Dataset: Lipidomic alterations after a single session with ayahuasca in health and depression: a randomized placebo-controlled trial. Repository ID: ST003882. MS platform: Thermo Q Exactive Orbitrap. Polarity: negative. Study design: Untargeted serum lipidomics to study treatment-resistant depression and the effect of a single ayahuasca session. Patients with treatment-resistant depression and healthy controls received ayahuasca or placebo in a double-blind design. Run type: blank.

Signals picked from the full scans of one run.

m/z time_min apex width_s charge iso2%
480.3255 10.55 3.2e5 28 - -
547.2613 10.55 3.2e5 8 - -
332.8841 10.55 3.2e5 4 - -
254.9067 10.55 2.3e5 5 - -
459.2603 10.55 2.2e5 6 - -
483.0020 10.55 2.1e5 6 - -
469.3110 10.55 2.1e5 30 - -
625.2882 10.55 1.9e5 6 - -
174.9925 10.55 1.8e5 20 - -
178.9782 10.55 1.7e5 6 - -
459.3277 10.56 3.2e5 36 - -
209.9342 10.56 3.0e5 6 - -
235.9537 10.56 2.6e5 13 - -
287.0447 10.56 2.4e5 24 - -
510.3548 10.56 2.4e5 7 - -
727.2826 10.56 2.3e5 11 - -
217.1082 10.56 2.0e5 11 - -
561.4522 10.57 3.4e5 11 - -
442.9800 10.57 3.1e5 43 - -
300.9123 10.57 3.1e5 17 - -
707.6563 10.57 2.6e5 6 - -
465.5753 10.57 2.1e5 14 - -
855.5895 10.57 1.9e5 3 - -
215.0101 10.57 1.8e5 4 - -
612.3672 10.57 1.6e5 4 - -
621.4740 10.59 3.8e5 11 - -
550.8401 10.59 3.6e5 38 - -
350.8502 10.59 3.4e5 35 - -
510.9185 10.59 2.9e5 37 - -
330.9472 10.59 2.7e5 14 - -
360.0170 10.59 2.7e5 11 - -
487.2903 10.59 2.5e5 21 - -
275.0264 10.59 2.3e5 28 - -
196.9944 10.60 3.9e5 18 - -
428.9154 10.60 3.8e5 38 - -
328.8848 10.60 3.3e5 30 - -
290.8836 10.60 3.2e5 40 - -
242.2207 10.60 3.0e5 6 - -
476.9085 10.60 2.0e5 8 - -
141.0244 10.60 2.0e5 20 - -
711.3042 10.61 3.6e5 23 - -
353.9297 10.61 3.0e5 43 - -
418.9549 10.61 2.6e5 26 - -
269.0133 10.61 2.3e5 19 - -
643.5551 10.62 3.7e5 29 - -
484.3128 10.62 3.2e5 24 - -
228.2049 10.62 2.7e5 4 - -
383.9839 10.63 3.7e5 16 - -
556.8570 10.63 3.7e5 40 - -
567.3781 10.63 3.5e5 30 - -
769.3669 10.63 3.3e5 16 - -
334.9930 10.63 3.3e5 36 - -
447.3338 10.63 2.6e5 13 - -
361.0122 10.63 2.5e5 4 - -
750.3042 10.64 3.7e5 13 - -
345.1555 10.64 3.4e5 11 - -
389.0767 10.64 2.9e5 16 - -
500.9165 10.64 2.8e5 25 - -
314.8736 10.64 2.7e5 11 - -
358.9618 10.64 2.4e5 23 - -
437.0259 10.64 2.2e5 11 - -
224.9929 10.64 2.0e5 7 - -
150.0019 10.64 2.0e5 5 - -
612.3677 10.66 3.1e5 9 - -
608.4537 10.66 3.1e5 4 - -
316.9245 10.66 3.0e5 33 - -
651.2473 10.66 2.2e5 8 - -
209.0044 10.67 3.1e5 53 - -
483.0017 10.67 2.9e5 19 - -
362.9821 10.67 2.8e5 16 - -
373.0105 10.67 2.7e5 19 - -
592.9216 10.67 2.6e5 26 - -
301.1658 10.67 2.5e5 11 - -
965.8501 10.67 2.4e5 4 - -
667.3168 10.68 3.6e5 11 - -
301.0108 10.68 3.3e5 76 - -
203.9908 10.68 3.1e5 39 - -
156.9984 10.68 2.9e5 12 - -
140.9727 10.68 2.6e5 23 - -
743.3356 10.69 3.8e5 17 - -
630.3420 10.69 3.4e5 13 - -
416.9419 10.69 3.1e5 19 - -
496.8904 10.69 3.0e5 21 - -
101.0608 10.69 2.5e5 12 - -
712.3056 10.69 1.9e5 10 - -
198.9755 10.69 1.6e5 3 - -
332.8840 10.70 2.5e5 8 - -
216.9177 10.70 2.3e5 60 - -
217.0171 10.70 2.3e5 14 - -
227.1652 10.70 1.9e5 7 - -
197.0438 10.70 1.7e5 7 - -
336.9520 10.72 3.8e5 36 - -
183.0331 10.72 3.4e5 33 - -
216.0044 10.72 2.7e5 36 - -
561.3263 10.72 2.6e5 51 - -
363.2027 10.72 2.1e5 13 - -
713.3029 10.72 2.1e5 6 - -
355.0108 10.73 3.7e5 36 - -
297.0082 10.73 3.5e5 58 - -
507.4784 10.73 3.2e5 54 - -
314.9806 10.73 2.8e5 6 - -
271.2281 10.73 2.6e5 8 - -
703.6614 10.73 2.4e5 7 - -
415.1976 10.73 2.3e5 6 - -
304.9643 10.73 2.2e5 9 - -
839.3260 10.74 3.9e5 22 - -
445.2575 10.74 3.7e5 8 - -
417.3225 10.74 2.6e5 32 - -
213.1136 10.74 1.9e5 6 - -
217.0118 10.75 3.8e5 42 - -
318.0367 10.75 3.4e5 22 - -
338.2395 10.76 2.5e5 5 - -
487.2904 10.76 1.8e5 6 - -
396.9829 10.78 3.5e5 50 - -
373.0107 10.78 2.7e5 13 - -
224.9930 10.78 2.2e5 7 - -
360.0166 10.78 2.0e5 6 - -
198.9756 10.78 1.8e5 4 - -
301.1295 10.79 2.9e5 8 - -
345.1920 10.79 2.1e5 6 - -
715.3954 10.79 2.0e5 9 - -
876.3022 10.80 2.8e5 6 - -
217.0885 10.80 2.5e5 21 - -
203.9828 10.80 2.4e5 15 - -
497.3147 10.80 2.3e5 6 - -
813.3366 10.80 2.2e5 7 - -
492.9623 10.81 3.1e5 21 - -
194.9887 10.81 2.5e5 13 - -
440.9496 10.82 3.0e5 32 - -
535.3857 10.82 2.0e5 6 - -
279.2331 10.84 3.8e5 21 - -
438.9794 10.84 2.5e5 10 - -
378.9851 10.84 2.4e5 6 - -
312.9728 10.84 1.8e5 6 - -
759.4040 10.85 3.3e5 16 - -
627.5205 10.86 3.4e5 4 - -
897.3472 10.86 2.8e5 7 - -
623.5732 10.87 3.9e5 5 - -
252.9789 10.87 3.3e5 25 - -
745.7084 10.87 2.1e5 5 - -
287.1868 10.87 1.9e5 6 - -
417.2499 10.87 1.8e5 9 - -
242.1762 10.88 2.9e5 44 - -
679.5518 10.89 3.7e5 3 - -
350.8503 10.89 2.7e5 4 - -
228.0455 10.89 2.7e5 16 - -
389.0766 10.89 2.5e5 21 - -
456.9350 10.89 2.3e5 13 - -
497.1677 10.89 2.3e5 6 - -
549.3651 10.91 3.4e5 19 - -
747.7234 10.91 3.1e5 11 - -
403.1970 10.91 3.1e5 26 - -
280.9790 10.91 2.6e5 11 - -
651.2467 10.91 2.5e5 7 - -
478.9852 10.91 2.5e5 7 - -
598.9387 10.91 2.2e5 6 - -
660.5540 10.91 2.2e5 6 - -
173.1183 10.91 1.8e5 8 - -
531.2842 10.92 3.5e5 57 - -
791.7499 10.92 2.8e5 6 - -
661.5262 10.92 2.7e5 48 - -
403.2338 10.92 2.5e5 13 - -
503.2864 10.92 2.4e5 8 - -
377.9668 10.92 2.2e5 10 - -
361.1872 10.93 2.7e5 15 - -
298.2471 10.93 2.4e5 5 - -
199.1340 10.93 2.3e5 12 - -
144.1110 10.93 1.9e5 4 - -
415.1977 10.93 1.8e5 4 - -
225.1131 10.94 2.4e5 10 - -
315.9274 10.94 2.1e5 7 - -
748.7264 10.94 1.8e5 6 - -
302.9992 10.95 3.9e5 94 - -
141.0616 10.95 2.5e5 56 - -
405.2131 10.95 2.1e5 11 - -
416.9416 10.95 2.0e5 8 - -
437.4366 10.97 3.8e5 18 - -
465.3423 10.97 3.1e5 5 - -
315.1813 10.98 2.3e5 12 - -
437.0263 10.98 2.3e5 4 - -
248.0802 10.98 2.1e5 6 - -
202.9970 10.98 2.1e5 5 - -
313.1297 10.98 2.1e5 10 - -
473.2390 10.98 1.6e5 6 - -
300.0811 10.99 2.8e5 23 - -
447.2713 10.99 2.5e5 10 - -
375.2937 10.99 2.0e5 8 - -
199.0529 10.99 2.0e5 10 - -
213.0257 11.00 2.3e5 6 - -
338.2398 11.00 2.2e5 11 - -
140.9724 11.00 2.1e5 23 - -
457.2816 11.00 2.1e5 6 - -
345.2285 11.00 1.9e5 8 - -
952.8293 11.01 2.5e5 3 - -
760.4054 11.01 2.3e5 12 - -
285.2710 11.01 2.2e5 18 - -
395.3896 11.01 2.1e5 7 - -
509.3561 11.02 3.7e5 22 - -
224.0234 11.02 3.5e5 40 - -
203.0299 11.02 2.7e5 28 - -
361.2236 11.02 2.5e5 10 - -
183.1027 11.02 1.9e5 9 - -
314.9803 11.04 1.9e5 6 - -
457.2457 11.04 1.8e5 14 - -
150.0018 11.05 2.5e5 13 - -
275.9715 11.05 2.3e5 11 - -
287.1866 11.05 2.3e5 6 - -
375.2390 11.05 2.1e5 11 - -
837.5595 11.05 1.8e5 3 - -
833.7973 11.06 2.2e5 5 - -
464.0159 11.07 3.7e5 75 - -
202.0296 11.07 3.0e5 10 - -
415.1974 11.07 2.6e5 10 - -
789.7703 11.07 2.3e5 5 - -
405.2129 11.07 2.0e5 4 - -
475.2552 11.08 3.2e5 15 - -
144.1111 11.08 2.2e5 6 - -
141.0122 11.09 3.5e5 13 - -
188.0353 11.09 2.7e5 7 - -
216.9888 11.09 2.4e5 54 - -
213.1134 11.09 2.1e5 8 - -
202.9969 11.09 1.9e5 4 - -
643.5548 11.09 1.9e5 4 - -
183.1026 11.11 2.5e5 6 - -
459.3277 11.11 2.4e5 12 - -
217.0869 11.11 2.2e5 5 - -
309.1742 11.11 2.0e5 6 - -
209.9691 11.11 2.0e5 14 - -
241.1810 11.12 2.0e5 7 - -
248.0801 11.13 3.3e5 6 - -
776.5760 11.13 3.1e5 3 - -
889.5131 11.13 3.0e5 6 - -
358.9619 11.13 2.7e5 60 - -
325.2386 11.13 2.6e5 11 - -
151.0401 11.13 2.4e5 14 - -
224.0233 11.13 2.4e5 20 - -
878.5346 11.13 2.3e5 6 - -
287.1504 11.13 1.8e5 6 - -
875.5706 11.14 3.6e5 11 - -
909.5647 11.14 3.4e5 12 - -
447.2713 11.14 2.5e5 9 - -
433.2446 11.14 2.4e5 9 - -
199.1340 11.14 2.2e5 8 - -
391.1976 11.14 2.1e5 13 - -
800.5559 11.14 2.0e5 7 - -
419.2402 11.14 2.0e5 6 - -
343.1763 11.15 3.2e5 29 - -
702.5966 11.15 3.1e5 21 - -
603.2518 11.15 2.9e5 19 - -
982.5625 11.15 2.8e5 11 - -
1007.5842 11.15 2.5e5 9 - -
411.3482 11.15 2.3e5 12 - -
563.5774 11.15 2.2e5 4 - -
173.0041 11.15 2.1e5 9 - -
882.6239 11.17 2.9e5 10 - -
627.0189 11.17 2.1e5 8 - -
155.1077 11.17 2.0e5 5 - -
796.5690 11.18 2.4e5 6 - -
285.1348 11.18 2.4e5 6 - -
503.2870 11.18 2.1e5 12 - -
135.0452 11.18 2.0e5 14 - -
1005.5547 11.19 3.6e5 6 - -
1006.5825 11.19 3.1e5 11 - -
257.0521 11.19 2.7e5 38 - -
1005.6090 11.19 2.6e5 6 - -
842.5928 11.20 3.7e5 16 - -
429.2131 11.20 2.6e5 19 - -
394.1739 11.20 2.5e5 4 - -
937.5955 11.21 3.6e5 13 - -
926.5801 11.21 3.2e5 13 - -
853.5413 11.21 2.9e5 5 - -
194.9886 11.21 2.8e5 6 - -
1008.5831 11.21 2.8e5 6 - -
423.4211 11.21 2.5e5 6 - -
1003.6071 11.23 3.6e5 16 1 -
300.0810 11.23 3.1e5 22 - -
206.9946 11.23 2.0e5 4 - -
362.9819 11.24 3.7e5 79 - -
479.4837 11.24 3.0e5 19 - -
409.3327 11.24 2.4e5 6 - -
227.0926 11.24 2.2e5 10 - -
287.1865 11.24 2.2e5 11 - -
485.3079 11.24 2.2e5 7 - -
925.5779 11.25 3.6e5 17 - -
101.0608 11.25 2.4e5 29 - -
988.5703 11.25 2.2e5 4 - -
425.3279 11.25 2.1e5 9 - -
1075.5925 11.26 2.8e5 9 1 -
188.0354 11.27 2.4e5 6 - -
872.5966 11.27 2.2e5 7 - -
962.5544 11.29 3.5e5 16 1 82
141.0112 11.29 3.5e5 70 - -
313.1295 11.29 2.4e5 5 - -
448.9967 11.29 2.4e5 4 - -
401.1817 11.29 2.3e5 4 - -
182.9885 11.29 2.0e5 4 - -
301.0775 11.29 2.0e5 4 - -
782.5924 11.30 3.6e5 14 - -
213.1134 11.30 2.2e5 7 - -
549.5253 11.30 1.9e5 7 - -
441.0181 11.30 1.7e5 7 - -
871.5926 11.31 3.2e5 8 - -
873.5870 11.31 3.0e5 14 - -
801.5527 11.31 2.9e5 14 - -
475.1750 11.31 2.8e5 8 - -
898.6116 11.31 2.8e5 6 - -
433.2443 11.31 2.2e5 4 - -
465.9871 11.31 2.1e5 11 - -
238.9896 11.31 2.1e5 9 - -
961.5524 11.32 3.9e5 17 - -
418.9679 11.32 1.8e5 9 - -
428.5814 11.32 1.7e5 5 - -
844.8573 11.33 2.5e5 7 - -
1113.5684 11.35 2.7e5 15 - -
977.9223 11.35 2.4e5 18 - -
475.2911 11.35 2.2e5 7 - -
102.8510 11.35 1.7e5 4 - -
519.1493 11.35 1.6e5 6 - -
343.1399 11.36 2.1e5 6 - -
280.9790 11.37 3.5e5 47 - -
592.2815 11.37 3.0e5 6 - -
419.2399 11.37 2.7e5 15 - -
383.1437 11.37 2.4e5 14 - -
209.0672 11.37 2.2e5 35 - -
999.8639 11.37 2.0e5 9 - -
487.2548 11.37 2.0e5 11 - -
325.2011 11.37 1.9e5 9 - -
494.3413 11.37 1.8e5 6 - -
849.6316 11.38 3.9e5 11 - -
800.5553 11.38 2.6e5 8 - -
320.1100 11.38 2.2e5 7 - -
271.1554 11.38 2.2e5 5 - -
137.0608 11.38 2.1e5 15 - -
141.0616 11.38 2.1e5 12 - -
347.2079 11.38 1.8e5 9 - -
447.2713 11.39 2.4e5 22 - -
627.0181 11.39 2.2e5 30 - -
443.2289 11.39 1.5e5 6 - -
521.5303 11.41 3.8e5 11 - -
850.6332 11.41 3.7e5 19 - -
377.9667 11.41 2.4e5 19 - -
416.9762 11.41 2.4e5 3 - -
194.9887 11.41 2.1e5 5 - -
297.1346 11.42 2.5e5 6 - -
287.0448 11.43 2.6e5 32 - -
202.0297 11.43 2.6e5 6 - -
885.9006 11.43 2.6e5 9 - -
517.3016 11.43 2.5e5 14 - -
297.0081 11.43 2.1e5 9 - -
264.1607 11.43 1.9e5 18 - -
473.2784 11.44 3.6e5 30 - -
217.0138 11.44 3.6e5 12 - -
469.0294 11.44 3.5e5 93 - -
365.2363 11.44 2.4e5 16 - -
385.2235 11.44 2.4e5 14 - -
489.1916 11.44 2.2e5 4 - -
371.2438 11.44 1.8e5 4 - -
700.6179 11.45 3.9e5 18 - -
535.5460 11.45 2.7e5 14 - -
520.9714 11.45 1.9e5 4 - -
267.2332 11.45 1.8e5 5 - -
208.0158 11.45 1.7e5 7 - -
448.9968 11.47 2.1e5 7 - -
150.0018 11.47 1.9e5 7 - -
319.1765 11.48 2.6e5 17 - -
396.9308 11.49 2.5e5 4 - -
269.1394 11.49 2.2e5 9 - -
577.5926 11.49 1.9e5 4 - -
283.1185 11.50 2.3e5 6 - -
257.2396 11.50 2.1e5 10 - -
211.0976 11.51 2.4e5 25 - -
483.1739 11.51 2.1e5 13 - -
927.9477 11.51 2.0e5 4 - -
217.0884 11.51 2.0e5 22 - -
396.1465 11.51 1.7e5 7 - -
687.3642 11.54 3.2e5 8 - -
485.3083 11.54 2.5e5 9 - -
669.2957 11.54 2.4e5 26 - -
411.1790 11.54 2.2e5 20 - -
382.3411 11.54 2.1e5 9 - -
369.1276 11.55 2.7e5 22 - -
549.5615 11.55 2.7e5 14 - -
465.9867 11.55 2.5e5 17 - -
319.1399 11.55 2.3e5 34 - -
406.2886 11.55 2.1e5 8 - -
341.1607 11.55 2.0e5 7 - -
297.1705 11.55 2.0e5 17 - -
253.1433 11.56 2.7e5 13 - -
475.1747 11.56 2.6e5 16 - -
296.0656 11.56 2.5e5 20 - -
484.3127 11.56 1.9e5 6 - -
325.1662 11.56 1.9e5 5 - -
182.9886 11.56 1.5e5 4 - -
202.9969 11.57 3.0e5 14 - -
489.1911 11.57 2.4e5 9 - -
116.9286 11.57 2.3e5 21 - -
197.0820 11.57 2.1e5 9 - -
424.3880 11.57 2.0e5 10 - -
311.1500 11.57 1.9e5 4 - -
437.0266 11.57 1.9e5 6 - -
